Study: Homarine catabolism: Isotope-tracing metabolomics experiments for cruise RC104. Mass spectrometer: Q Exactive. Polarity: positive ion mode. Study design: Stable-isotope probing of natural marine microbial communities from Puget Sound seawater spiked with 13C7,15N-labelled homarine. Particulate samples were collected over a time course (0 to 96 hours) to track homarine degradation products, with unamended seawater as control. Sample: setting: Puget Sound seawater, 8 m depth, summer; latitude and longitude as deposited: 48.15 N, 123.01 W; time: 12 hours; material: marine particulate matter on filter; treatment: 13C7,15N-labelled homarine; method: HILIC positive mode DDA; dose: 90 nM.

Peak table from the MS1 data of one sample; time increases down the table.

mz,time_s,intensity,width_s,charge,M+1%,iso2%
270.1481,451,9.4e3,65,-,-,-
90.1112,451,6.8e3,11,-,-,-
128.0820,453,7.5e3,9,-,-,-
162.1124,454,4.4e4,13,-,-,-
145.0972,454,1.5e4,80,-,-,-
107.0707,454,1.4e4,94,-,-,-
258.1563,454,8.2e3,16,-,-,-
100.0794,454,7.9e3,12,-,-,-
129.9570,454,7.5e3,9,-,-,-
181.1627,454,7.5e3,10,-,-,-
235.9130,454,6.9e3,38,-,-,-
126.0527,455,8.9e3,10,-,-,-
176.0861,455,7.1e3,8,-,-,-
278.2026,455,6.9e3,12,-,-,-
225.9367,455,6.8e3,8,-,-,-
84.0579,456,3.7e4,10,-,-,-
151.0117,456,1.1e4,12,-,-,-
216.0583,456,8.3e3,16,-,-,-
216.0665,456,8.2e3,60,-,-,-
63.0642,456,7.9e3,9,-,-,-
392.2872,456,7.7e3,9,-,-,-
162.1125,457,4.0e4,12,-,-,-
278.1168,457,1.5e4,32,-,-,-
180.1091,457,1.1e4,53,-,-,-
176.0659,457,1.0e4,13,-,-,-
115.0950,457,1.0e4,48,-,-,-
186.1854,457,1.0e4,37,-,-,-
133.0973,459,9.1e3,46,-,-,-
201.2074,459,9.0e3,48,-,-,-
193.1548,460,5.1e4,28,-,-,-
100.0397,460,2.0e4,75,-,-,-
148.0393,460,1.2e4,8,-,-,-
91.0422,460,1.2e4,20,-,-,-
121.0940,460,1.1e4,8,-,-,-
153.0507,460,1.0e4,45,-,-,-
244.1180,460,9.9e3,61,-,-,-
291.0684,460,8.7e3,45,-,-,-
96.9578,461,1.7e4,29,-,-,-
268.8933,461,1.6e4,20,-,-,-
68.0502,461,1.4e4,48,-,-,-
